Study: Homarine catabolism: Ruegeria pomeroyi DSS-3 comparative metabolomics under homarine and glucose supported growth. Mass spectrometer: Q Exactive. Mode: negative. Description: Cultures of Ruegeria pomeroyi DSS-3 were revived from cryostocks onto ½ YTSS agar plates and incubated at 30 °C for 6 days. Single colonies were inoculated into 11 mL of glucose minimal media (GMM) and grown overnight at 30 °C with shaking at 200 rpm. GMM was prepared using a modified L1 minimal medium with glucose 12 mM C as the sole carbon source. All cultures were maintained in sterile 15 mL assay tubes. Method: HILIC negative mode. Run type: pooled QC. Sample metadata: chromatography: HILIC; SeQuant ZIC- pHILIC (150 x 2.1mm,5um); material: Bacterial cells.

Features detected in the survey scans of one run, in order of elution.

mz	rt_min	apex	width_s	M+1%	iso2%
61.0007	10.13	2.6e5	30	-	-
145.0510	10.15	3.7e5	10	-	-
82.0286	10.15	3.1e5	10	-	-
92.0242	10.15	3.1e5	6	-	-
65.0132	10.15	2.9e5	5	-	-
68.0130	10.15	2.3e5	9	-	-
148.0506	10.15	2.2e5	10	-	-
82.0398	10.15	2.2e5	10	-	-
65.9973	10.15	1.7e5	30	-	-
95.0238	10.15	1.2e5	12	-	-
96.0555	10.15	8.9e4	12	-	-
108.0191	10.15	8.4e4	10	-	-
61.0032	10.15	8.1e4	13	-	-
292.1919	10.15	4.5e4	21	-	-
195.9387	10.15	4.2e4	37	-	-
233.9239	10.16	2.0e5	101	-	-
128.0342	10.20	1.7e5	29	-	-
61.0359	10.20	9.9e4	24	-	-
301.9975	10.20	6.1e4	9	-	-
157.0358	10.20	6.1e4	12	-	-
175.9536	10.20	5.2e4	13	-	-
218.9630	10.20	4.9e4	5	-	-
156.9508	10.20	4.4e4	19	-	-
115.0025	10.21	3.2e5	13	-	-
176.9283	10.21	4.0e4	6	-	-
165.0773	10.23	4.4e4	8	-	-
116.0342	10.23	4.4e4	5	-	-
152.0456	10.23	4.4e4	7	-	-
71.0126	10.24	8.7e4	34	-	-
207.0506	10.24	6.6e4	17	-	-
82.0479	10.24	5.4e4	13	-	-
173.9610	10.24	3.9e4	10	-	-
138.0662	10.26	1.2e5	12	-	-
122.9664	10.28	7.6e4	61	-	-
226.8224	10.28	4.8e4	18	-	-
140.9851	10.28	4.1e4	13	-	-
118.0498	10.31	1.4e5	14	-	-
108.9950	10.31	7.2e4	88	-	-
214.0805	10.32	1.3e5	54	-	-
117.0909	10.32	6.0e4	81	-	-
168.0493	10.36	5.7e4	16	-	-
127.0502	10.36	4.6e4	16	-	-
74.9925	10.37	5.1e4	44	-	-
116.0341	10.37	5.0e4	31	-	-
66.0085	10.39	2.8e5	4	-	-
90.9701	10.39	1.5e5	100	-	-
136.0505	10.41	2.7e5	10	-	-
68.0130	10.41	2.5e5	14	-	-
155.9460	10.41	2.5e5	84	-	-
122.0348	10.41	1.8e5	9	-	-
100.9843	10.41	1.6e5	40	-	-
312.8990	10.41	8.6e4	75	-	-
113.0345	10.41	7.5e4	31	-	-
134.0713	10.41	7.4e4	12	-	-
133.0396	10.41	5.4e4	13	-	-
210.9133	10.41	4.2e4	14	-	-
234.9213	10.42	1.5e5	86	-	-
189.0874	10.44	6.3e4	12	-	-
61.0360	10.47	7.6e4	14	-	-
322.8861	10.47	5.1e4	6	-	-
336.8983	10.47	4.7e4	15	-	-
174.9612	10.48	1.1e5	91	-	-
128.0341	10.50	1.3e5	11	-	-
112.0141	10.50	4.9e4	62	-	-
72.9918	10.50	4.2e4	8	-	-
194.9392	10.52	3.3e5	86	-	-
165.0772	10.52	3.8e4	11	-	-
61.0164	10.55	1.4e5	7	-	-
162.9592	10.55	9.6e4	61	-	-
195.9053	10.55	4.6e4	34	-	-
294.8882	10.57	7.4e4	47	-	-
129.0294	10.58	3.8e4	10	-	-
311.9016	10.60	1.2e5	102	-	-
144.9745	10.60	5.2e4	62	-	-
61.0169	10.61	1.7e5	8	-	-
123.9059	10.61	4.7e4	22	-	-
129.0182	10.61	4.6e4	12	-	-
292.8915	10.63	3.5e5	89	-	-
156.9956	10.65	4.8e4	27	-	-
172.0621	10.65	4.2e4	14	-	-
213.0735	10.66	1.3e5	13	-	-
234.9321	10.66	1.2e5	77	-	-
332.8840	10.66	7.5e4	38	-	-
237.0614	10.66	5.6e4	22	-	-
221.1544	10.66	4.1e4	11	-	-
370.8687	10.68	1.1e5	63	-	-
154.9427	10.68	5.0e4	13	-	-
195.0505	10.69	7.1e4	15	-	-
156.9508	10.69	4.2e4	7	-	-
300.9041	10.71	6.7e4	33	-	-
113.0345	10.71	5.7e4	8	-	-
272.8831	10.71	4.0e4	15	-	-
61.0360	10.73	1.2e5	18	-	-
84.9894	10.73	3.8e4	26	-	-
354.8661	10.74	8.3e4	33	-	-
61.0265	10.76	5.1e4	16	-	-
78.9176	10.76	5.0e4	14	-	-
140.9851	10.76	5.0e4	7	-	-
283.6374	10.78	4.7e4	119	-	-
191.0556	10.79	1.4e5	10	-	-
